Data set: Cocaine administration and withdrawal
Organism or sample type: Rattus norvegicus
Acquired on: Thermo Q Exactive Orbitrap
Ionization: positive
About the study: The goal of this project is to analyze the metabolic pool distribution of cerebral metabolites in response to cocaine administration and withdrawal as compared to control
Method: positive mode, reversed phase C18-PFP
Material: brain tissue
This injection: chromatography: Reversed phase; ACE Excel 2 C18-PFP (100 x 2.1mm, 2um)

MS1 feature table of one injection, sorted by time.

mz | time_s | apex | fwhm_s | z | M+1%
352.2 | 207 | 3.0e4 | 2 | - | -
734.6 | 207 | 3.0e4 | 3 | - | -
601.0 | 207 | 2.8e4 | 5 | - | -
819.8 | 207 | 2.8e4 | 3 | 1 | 66
959.6 | 207 | 2.7e4 | 3 | - | -
136.2 | 208 | 8.6e4 | 3 | - | -
604.9 | 208 | 7.9e4 | 3 | - | -
270.1 | 208 | 7.1e4 | 3 | - | -
134.3 | 208 | 7.0e4 | 3 | - | -
603.9 | 208 | 7.0e4 | 3 | - | -
298.0 | 208 | 6.9e4 | 4 | - | -
313.1 | 208 | 6.9e4 | 2 | - | -
785.0 | 208 | 6.9e4 | 2 | 1 | 66
683.9 | 208 | 5.8e4 | 2 | - | -
796.3 | 208 | 5.7e4 | 2 | 1 | 60
331.0 | 208 | 5.1e4 | 3 | - | -
607.8 | 208 | 4.9e4 | 2 | 1 | 34
795.3 | 208 | 4.9e4 | 2 | - | -
425.2 | 208 | 4.7e4 | 4 | - | -
415.2 | 208 | 4.4e4 | 4 | - | -
314.1 | 208 | 3.7e4 | 7 | - | -
777.7 | 208 | 3.6e4 | 2 | - | -
816.2 | 208 | 3.6e4 | 2 | - | -
269.2 | 208 | 3.4e4 | 4 | - | -
242.1 | 208 | 3.4e4 | 4 | - | -
586.2 | 208 | 3.0e4 | 2 | - | -
750.6 | 208 | 2.9e4 | 2 | - | -
954.1 | 208 | 2.9e4 | 2 | - | -
748.2 | 208 | 2.9e4 | 8 | - | -
841.7 | 208 | 2.8e4 | 2 | - | -
755.9 | 208 | 2.7e4 | 5 | - | -
255.1 | 208 | 9.3e4 | 2 | - | -
179.2 | 208 | 9.2e4 | 2 | - | -
602.8 | 208 | 8.2e4 | 3 | - | -
593.2 | 208 | 7.9e4 | 3 | - | -
382.2 | 208 | 7.8e4 | 2 | - | -
312.0 | 208 | 7.3e4 | 4 | - | -
605.8 | 208 | 5.5e4 | 3 | - | -
444.8 | 208 | 4.3e4 | 4 | - | -
739.4 | 208 | 3.7e4 | 1 | - | -
565.2 | 208 | 3.4e4 | 2 | - | -
437.0 | 208 | 3.1e4 | 4 | - | -
782.1 | 208 | 2.9e4 | 3 | - | -
426.2 | 208 | 2.9e4 | 5 | - | -
601.8 | 208 | 2.9e4 | 2 | - | -
436.2 | 208 | 2.8e4 | 4 | - | -
564.1 | 208 | 2.7e4 | 2 | - | -
823.5 | 208 | 2.7e4 | 2 | - | -
250.1 | 208 | 1.0e5 | 2 | - | -
690.9 | 208 | 8.7e4 | 2 | - | -
359.4 | 208 | 7.4e4 | 3 | - | -
921.1 | 208 | 6.7e4 | 4 | - | -
215.2 | 208 | 5.9e4 | 2 | - | -
423.2 | 208 | 5.5e4 | 4 | - | -
783.8 | 208 | 3.5e4 | 3 | - | -
427.2 | 208 | 2.9e4 | 4 | - | -
885.3 | 208 | 2.7e4 | 10 | - | -
960.4 | 208 | 2.7e4 | 6 | - | -
238.1 | 209 | 5.7e4 | 3 | - | -
588.5 | 209 | 5.1e4 | 2 | 1 | 45
920.5 | 209 | 3.8e4 | 2 | - | -
394.2 | 209 | 3.6e4 | 2 | 1 | 42
289.1 | 209 | 3.5e4 | 6 | - | -
249.2 | 209 | 3.5e4 | 4 | - | -
311.3 | 209 | 3.3e4 | 5 | - | -
832.9 | 209 | 3.0e4 | 6 | - | -
214.0 | 209 | 8.7e4 | 3 | - | -
117.2 | 209 | 4.7e4 | 5 | - | -
260.1 | 210 | 5.0e4 | 3 | - | -
851.2 | 210 | 4.3e4 | 3 | - | -
330.0 | 210 | 3.7e4 | 2 | - | -
140.2 | 210 | 2.7e4 | 2 | - | -
210.0 | 210 | 5.0e4 | 22 | - | -
350.3 | 210 | 2.9e4 | 2 | - | -
218.0 | 210 | 5.9e4 | 5 | - | -
188.1 | 210 | 4.4e4 | 18 | - | -
647.5 | 210 | 3.8e4 | 2 | - | -
390.3 | 211 | 8.2e4 | 2 | 1 | 26
340.3 | 211 | 3.9e4 | 3 | - | -
685.9 | 211 | 3.1e4 | 3 | - | -
349.4 | 211 | 2.9e4 | 2 | - | -
696.4 | 211 | 8.9e4 | 2 | 1 | 49
348.6 | 211 | 5.7e4 | 2 | - | -
916.3 | 211 | 3.7e4 | 3 | - | -
817.5 | 211 | 3.3e4 | 3 | - | -
125.2 | 211 | 3.1e4 | 82 | - | -
687.3 | 212 | 4.8e4 | 3 | - | -
824.6 | 212 | 4.7e4 | 4 | - | -
810.9 | 212 | 3.1e4 | 4 | - | -
226.1 | 212 | 2.8e4 | 5 | - | -
713.8 | 212 | 3.3e4 | 3 | - | -
919.9 | 212 | 2.8e4 | 2 | - | -
970.0 | 212 | 2.7e4 | 4 | - | -
95.3 | 212 | 8.8e4 | 4 | - | -
208.0 | 212 | 5.5e4 | 4 | - | -
416.4 | 212 | 5.2e4 | 2 | - | -
399.3 | 212 | 4.3e4 | 2 | - | -
209.0 | 212 | 4.0e4 | 5 | - | -
668.9 | 212 | 3.0e4 | 3 | - | -
216.4 | 212 | 2.9e4 | 3 | - | -
287.2 | 212 | 2.7e4 | 5 | - | -
343.2 | 213 | 7.3e4 | 2 | - | -
344.2 | 213 | 5.1e4 | 2 | 1 | 32
847.8 | 213 | 3.4e4 | 3 | - | -
346.3 | 213 | 2.7e4 | 3 | - | -
306.2 | 213 | 8.5e4 | 2 | 1 | 23
208.2 | 213 | 4.1e4 | 5 | - | -
769.8 | 213 | 3.8e4 | 3 | - | -
971.1 | 213 | 3.3e4 | 4 | - | -
496.4 | 213 | 3.2e4 | 4 | - | -
468.2 | 213 | 3.0e4 | 2 | - | -
953.8 | 213 | 3.0e4 | 4 | - | -
621.2 | 213 | 2.8e4 | 3 | 1 | 47
924.7 | 213 | 2.7e4 | 3 | - | -
807.9 | 214 | 6.0e4 | 2 | 1 | 31
958.4 | 214 | 3.5e4 | 5 | - | -
837.8 | 214 | 2.9e4 | 3 | - | -
868.6 | 214 | 4.3e4 | 3 | - | -
224.1 | 214 | 4.0e4 | 11 | - | -
372.2 | 214 | 4.0e4 | 3 | - | -
986.2 | 214 | 4.0e4 | 2 | - | -
932.8 | 214 | 3.0e4 | 3 | 1 | 60
760.2 | 214 | 2.9e4 | 3 | - | -
889.2 | 214 | 2.8e4 | 5 | - | -
688.6 | 215 | 5.0e4 | 3 | - | -
690.6 | 215 | 2.9e4 | 3 | - | -
760.5 | 215 | 2.8e4 | 3 | - | -
370.8 | 215 | 8.8e4 | 2 | - | -
740.4 | 215 | 8.0e4 | 2 | 1 | 37
362.3 | 215 | 5.6e4 | 2 | - | -
813.1 | 215 | 1.1e5 | 3 | - | -
920.6 | 215 | 1.1e5 | 3 | 1 | 80
852.8 | 215 | 8.4e4 | 3 | - | -
824.0 | 215 | 6.9e4 | 3 | - | -
892.4 | 215 | 4.9e4 | 4 | - | -
861.1 | 215 | 4.4e4 | 4 | - | -
304.2 | 215 | 4.3e4 | 4 | 1 | 34
951.7 | 215 | 3.4e4 | 3 | - | -
973.7 | 215 | 3.2e4 | 4 | 1 | 66
839.2 | 215 | 3.1e4 | 4 | - | -
844.2 | 215 | 3.1e4 | 4 | - | -
745.6 | 216 | 6.2e4 | 3 | 1 | 48
162.0 | 216 | 5.4e4 | 11 | - | -
377.2 | 216 | 4.6e4 | 2 | - | -
914.4 | 216 | 4.3e4 | 3 | - | -
421.2 | 216 | 4.0e4 | 2 | 1 | 26
906.1 | 216 | 3.7e4 | 3 | 1 | 87
847.4 | 216 | 3.3e4 | 4 | - | -
891.5 | 216 | 3.2e4 | 3 | - | -
251.1 | 216 | 2.6e4 | 7 | - | -
891.9 | 216 | 5.8e4 | 5 | 1 | 53
438.3 | 216 | 3.8e4 | 2 | - | -
924.3 | 216 | 3.4e4 | 3 | - | -
855.3 | 216 | 3.0e4 | 3 | 1 | 64
635.6 | 217 | 3.7e4 | 3 | 1 | 35
913.6 | 217 | 3.3e4 | 6 | - | -
743.7 | 217 | 3.0e4 | 4 | - | -
704.4 | 217 | 2.8e4 | 6 | 1 | 56
818.3 | 217 | 6.5e4 | 2 | 1 | 32
817.4 | 217 | 6.4e4 | 3 | - | -
897.0 | 217 | 5.8e4 | 4 | 1 | 43
905.4 | 217 | 5.6e4 | 3 | - | -
273.2 | 217 | 4.6e4 | 5 | - | -
352.3 | 218 | 6.1e4 | 3 | 1 | 22
235.1 | 218 | 4.3e4 | 3 | - | -
938.6 | 218 | 4.2e4 | 3 | - | -
268.1 | 218 | 3.9e4 | 8 | - | -
518.4 | 218 | 3.6e4 | 4 | 1 | 41
797.3 | 218 | 3.9e4 | 3 | 1 | 51
748.7 | 218 | 3.4e4 | 3 | - | -
80.3 | 218 | 3.0e4 | 13 | - | -
916.2 | 218 | 2.9e4 | 3 | - | -
158.2 | 218 | 2.9e4 | 8 | - | -
834.7 | 218 | 6.3e4 | 2 | 1 | 71
730.5 | 218 | 4.9e4 | 2 | - | -
95.1 | 218 | 4.8e4 | 4 | - | -
805.6 | 218 | 4.3e4 | 3 | 1 | 52
141.2 | 218 | 3.8e4 | 5 | - | -
951.5 | 218 | 3.0e4 | 2 | 1 | 91
287.1 | 218 | 2.9e4 | 4 | - | -
392.8 | 219 | 8.0e4 | 2 | - | -
940.0 | 219 | 5.3e4 | 3 | 1 | 47
220.1 | 219 | 5.3e4 | 3 | - | -
403.8 | 219 | 5.2e4 | 2 | - | -
460.4 | 219 | 5.1e4 | 2 | - | -
384.3 | 219 | 3.7e4 | 2 | - | -
345.2 | 219 | 3.5e4 | 2 | - | -
402.0 | 219 | 1.0e5 | 2 | - | -
935.8 | 219 | 4.3e4 | 3 | - | -
784.4 | 219 | 3.9e4 | 2 | 1 | 54
121.1 | 219 | 3.6e4 | 11 | - | -
721.5 | 219 | 3.6e4 | 4 | - | -
451.8 | 219 | 2.7e4 | 2 | - | -
393.3 | 219 | 2.6e4 | 4 | - | -
312.8 | 220 | 7.0e4 | 5 | - | -
540.3 | 220 | 4.0e4 | 4 | - | -
914.4 | 220 | 3.3e4 | 3 | - | -
416.5 | 221 | 7.6e4 | 3 | - | -
190.1 | 221 | 4.9e4 | 3 | - | -
407.1 | 221 | 4.7e4 | 3 | - | -
318.2 | 221 | 3.8e4 | 3 | - | -
787.2 | 221 | 3.7e4 | 3 | - | -
313.9 | 221 | 3.5e4 | 5 | - | -
907.3 | 221 | 3.2e4 | 3 | 1 | 85
282.1 | 221 | 3.1e4 | 4 | - | -
319.1 | 221 | 3.1e4 | 3 | - | -
933.7 | 221 | 3.1e4 | 3 | - | -
429.9 | 221 | 1.1e5 | 3 | - | -
476.2 | 221 | 6.6e4 | 2 | - | -
395.0 | 221 | 6.4e4 | 2 | - | -
400.5 | 221 | 6.3e4 | 2 | - | -
394.1 | 221 | 6.2e4 | 2 | - | -
794.1 | 221 | 5.8e4 | 4 | 1 | 31
320.9 | 221 | 5.7e4 | 2 | - | -
363.2 | 221 | 5.3e4 | 2 | - | -
556.6 | 221 | 4.8e4 | 3 | - | -
409.1 | 221 | 4.4e4 | 3 | - | -
402.9 | 221 | 4.2e4 | 2 | - | -
373.1 | 221 | 4.1e4 | 3 | - | -
432.1 | 221 | 3.4e4 | 4 | - | -
411.0 | 221 | 3.3e4 | 2 | - | -
466.6 | 221 | 3.2e4 | 3 | - | -
945.0 | 221 | 3.1e4 | 2 | 1 | 68
315.1 | 221 | 2.9e4 | 4 | - | -
410.0 | 221 | 2.9e4 | 3 | - | -
953.2 | 221 | 2.8e4 | 7 | - | -
242.1 | 221 | 2.6e4 | 3 | - | -
359.1 | 222 | 8.4e4 | 2 | - | -
396.2 | 222 | 5.7e4 | 4 | - | -
400.0 | 222 | 5.1e4 | 3 | - | -
415.6 | 222 | 5.0e4 | 2 | - | -
402.2 | 222 | 4.7e4 | 3 | - | -
477.0 | 222 | 4.5e4 | 3 | - | -
387.2 | 222 | 4.4e4 | 3 | - | -
408.1 | 222 | 4.2e4 | 3 | - | -
289.9 | 222 | 4.0e4 | 3 | - | -
321.7 | 222 | 3.5e4 | 3 | - | -
259.2 | 222 | 3.5e4 | 2 | - | -
429.1 | 222 | 3.0e4 | 3 | - | -
327.1 | 222 | 2.6e4 | 4 | - | -
424.0 | 222 | 7.2e4 | 3 | - | -
399.2 | 222 | 3.5e4 | 2 | - | -
962.9 | 222 | 3.5e4 | 3 | - | -
828.3 | 222 | 3.4e4 | 4 | 1 | 75
312.0 | 222 | 3.3e4 | 8 | - | -
932.1 | 222 | 3.2e4 | 3 | - | -
869.0 | 222 | 2.9e4 | 5 | - | -
378.1 | 223 | 8.6e4 | 2 | - | -
414.7 | 223 | 8.2e4 | 2 | - | -
377.1 | 223 | 7.1e4 | 3 | - | -
361.2 | 223 | 6.0e4 | 4 | - | -
345.2 | 223 | 4.6e4 | 2 | - | -
425.7 | 223 | 4.0e4 | 3 | - | -
346.2 | 223 | 3.5e4 | 2 | - | -
482.4 | 223 | 2.9e4 | 2 | - | -
916.4 | 223 | 9.2e4 | 3 | 1 | 46
562.5 | 223 | 6.6e4 | 3 | - | -
376.1 | 223 | 6.0e4 | 3 | - | -
360.2 | 223 | 5.0e4 | 4 | - | -
379.1 | 223 | 4.2e4 | 3 | 1 | 37
103.2 | 223 | 5.2e4 | 167 | - | -
333.3 | 223 | 2.7e4 | 3 | - | -
874.2 | 224 | 1.1e5 | 3 | - | -
916.1 | 224 | 4.0e4 | 5 | - | -
250.1 | 224 | 3.2e4 | 3 | - | -
884.4 | 224 | 2.9e4 | 5 | - | -
923.9 | 224 | 2.8e4 | 4 | - | -
233.1 | 224 | 2.7e4 | 4 | - | -
749.5 | 224 | 5.1e4 | 3 | - | -
375.1 | 224 | 4.3e4 | 3 | - | -
902.1 | 224 | 3.3e4 | 2 | - | -
934.6 | 224 | 2.8e4 | 4 | - | -
710.5 | 225 | 6.9e4 | 4 | - | -
584.5 | 225 | 5.3e4 | 4 | 1 | 33
438.1 | 225 | 3.7e4 | 2 | - | -
504.5 | 225 | 4.5e4 | 2 | - | -
314.2 | 225 | 2.9e4 | 5 | - | -
848.7 | 225 | 9.8e4 | 2 | - | -
436.7 | 225 | 9.5e4 | 2 | - | -
883.6 | 225 | 4.5e4 | 3 | - | -
882.7 | 225 | 3.4e4 | 4 | - | -
887.1 | 225 | 2.7e4 | 2 | - | -
892.6 | 225 | 2.6e4 | 2 | - | -
849.4 | 226 | 9.7e4 | 2 | 1 | 19
447.7 | 226 | 5.5e4 | 2 | - | -
437.5 | 226 | 5.2e4 | 2 | - | -
428.3 | 226 | 4.2e4 | 2 | - | -
993.4 | 226 | 2.8e4 | 2 | - | -
901.0 | 226 | 2.7e4 | 4 | - | -
960.7 | 226 | 2.6e4 | 2 | 1 | 43
230.1 | 226 | 6.0e4 | 4 | - | -
899.3 | 226 | 4.9e4 | 3 | 1 | 50
897.1 | 226 | 4.9e4 | 4 | - | -
716.3 | 226 | 3.0e4 | 4 | - | -
208.9 | 227 | 3.3e4 | 5 | - | -
165.1 | 227 | 8.4e4 | 3 | - | -
193.2 | 227 | 6.2e4 | 4 | - | -
272.0 | 227 | 3.8e4 | 4 | - | -
340.3 | 227 | 5.1e4 | 3 | - | -
184.2 | 227 | 4.4e4 | 13 | - | -
657.1 | 227 | 4.3e4 | 2 | - | -
489.4 | 227 | 2.8e4 | 3 | - | -
874.0 | 228 | 6.6e4 | 3 | - | -
606.6 | 228 | 6.1e4 | 3 | 1 | 22
228.1 | 228 | 6.1e4 | 3 | - | -
874.9 | 228 | 6.1e4 | 3 | 1 | 74
929.7 | 228 | 4.8e4 | 3 | 1 | 59
864.5 | 228 | 4.1e4 | 2 | - | -
863.2 | 228 | 3.9e4 | 4 | - | -
526.5 | 228 | 3.7e4 | 2 | - | -
912.3 | 228 | 2.9e4 | 3 | - | -
877.6 | 228 | 2.8e4 | 4 | - | -
857.7 | 228 | 6.5e4 | 3 | - | -
858.6 | 228 | 6.1e4 | 4 | 1 | 52
868.6 | 228 | 4.8e4 | 2 | 1 | 54
460.4 | 228 | 4.6e4 | 2 | 1 | 29
871.6 | 228 | 4.0e4 | 4 | - | -
744.2 | 228 | 3.5e4 | 4 | 1 | 47
316.2 | 228 | 2.9e4 | 4 | - | -
458.8 | 229 | 7.9e4 | 2 | - | -
714.8 | 229 | 7.1e4 | 4 | - | -
450.2 | 229 | 4.8e4 | 2 | 1 | 39
916.5 | 229 | 3.8e4 | 3 | - | -
821.7 | 229 | 3.6e4 | 3 | - | -
885.9 | 229 | 3.3e4 | 2 | - | -
888.3 | 229 | 3.2e4 | 3 | - | -
885.3 | 229 | 2.8e4 | 7 | - | -
206.2 | 229 | 6.5e4 | 3 | - | -
317.3 | 229 | 5.4e4 | 5 | - | -
469.8 | 229 | 4.9e4 | 3 | - | -
351.1 | 229 | 4.8e4 | 2 | - | -
872.5 | 229 | 3.9e4 | 7 | - | -
910.1 | 229 | 3.4e4 | 2 | 1 | 48
898.8 | 229 | 3.2e4 | 3 | - | -
333.2 | 230 | 7.3e4 | 2 | - | -
779.6 | 230 | 5.9e4 | 5 | 1 | 28
189.1 | 230 | 5.0e4 | 2 | - | -
952.6 | 230 | 3.9e4 | 7 | - | -
208.4 | 230 | 3.3e4 | 7 | - | -
851.2 | 230 | 2.8e4 | 3 | - | -
157.2 | 230 | 4.1e4 | 4 | - | -
716.8 | 230 | 3.7e4 | 3 | - | -
927.5 | 230 | 2.8e4 | 3 | 1 | 73
352.1 | 230 | 9.5e4 | 3 | 1 | 19
334.2 | 230 | 8.6e4 | 3 | - | -
628.4 | 230 | 6.1e4 | 4 | - | -
410.2 | 230 | 4.6e4 | 3 | - | -
403.1 | 230 | 4.2e4 | 3 | - | -
406.2 | 230 | 2.8e4 | 4 | - | -
799.5 | 230 | 2.7e4 | 3 | - | -
303.2 | 231 | 1.1e5 | 3 | 1 | 30
625.0 | 231 | 9.2e4 | 2 | - | -
626.0 | 231 | 8.4e4 | 2 | - | -
620.6 | 231 | 7.3e4 | 3 | - | -
402.1 | 231 | 6.1e4 | 3 | - | -
619.8 | 231 | 5.6e4 | 3 | - | -
628.9 | 231 | 4.5e4 | 3 | - | -
634.4 | 231 | 4.1e4 | 2 | 1 | 57
405.1 | 231 | 3.7e4 | 3 | - | -
656.1 | 231 | 3.5e4 | 3 | - | -
414.2 | 231 | 3.5e4 | 3 | - | -
741.0 | 231 | 3.4e4 | 4 | - | -
391.1 | 231 | 3.4e4 | 3 | - | -
412.2 | 231 | 3.4e4 | 3 | - | -
657.2 | 231 | 3.1e4 | 3 | 1 | 63
850.1 | 231 | 3.0e4 | 3 | - | -
652.7 | 231 | 2.9e4 | 3 | - | -
921.7 | 231 | 2.8e4 | 2 | - | -
387.1 | 231 | 2.8e4 | 4 | - | -
392.1 | 231 | 2.6e4 | 3 | - | -
300.3 | 231 | 1.2e5 | 3 | - | -
324.3 | 231 | 1.0e5 | 3 | - | -
401.1 | 231 | 7.7e4 | 3 | - | -
627.1 | 231 | 6.3e4 | 2 | - | -
325.3 | 231 | 5.2e4 | 3 | - | -
922.6 | 231 | 4.8e4 | 3 | - | -
925.5 | 231 | 3.8e4 | 3 | 1 | 55
781.2 | 231 | 3.5e4 | 3 | - | -
411.2 | 231 | 3.1e4 | 3 | - | -
651.4 | 231 | 3.1e4 | 4 | - | -
735.2 | 231 | 3.1e4 | 5 | - | -
497.9 | 231 | 2.9e4 | 1 | - | -
415.1 | 231 | 2.8e4 | 2 | - | -
480.9 | 232 | 8.0e4 | 2 | - | -
601.5 | 232 | 6.0e4 | 3 | - | -
472.2 | 232 | 5.9e4 | 2 | - | -
482.1 | 232 | 5.8e4 | 2 | 1 | 37
404.1 | 232 | 5.1e4 | 3 | - | -
619.2 | 232 | 4.8e4 | 2 | - | -
920.4 | 232 | 4.4e4 | 3 | - | -
323.3 | 232 | 2.9e4 | 4 | - | -
496.8 | 232 | 2.8e4 | 2 | - | -
650.4 | 232 | 4.5e4 | 3 | - | -
981.0 | 232 | 3.1e4 | 5 | - | -
973.2 | 233 | 9.5e4 | 5 | 1 | 22
173.0 | 233 | 9.3e4 | 58 | - | -
222.1 | 233 | 5.3e4 | 3 | - | -
190.1 | 233 | 4.6e4 | 5 | - | -
335.2 | 233 | 3.7e4 | 5 | - | -
164.1 | 233 | 6.7e4 | 10 | - | -
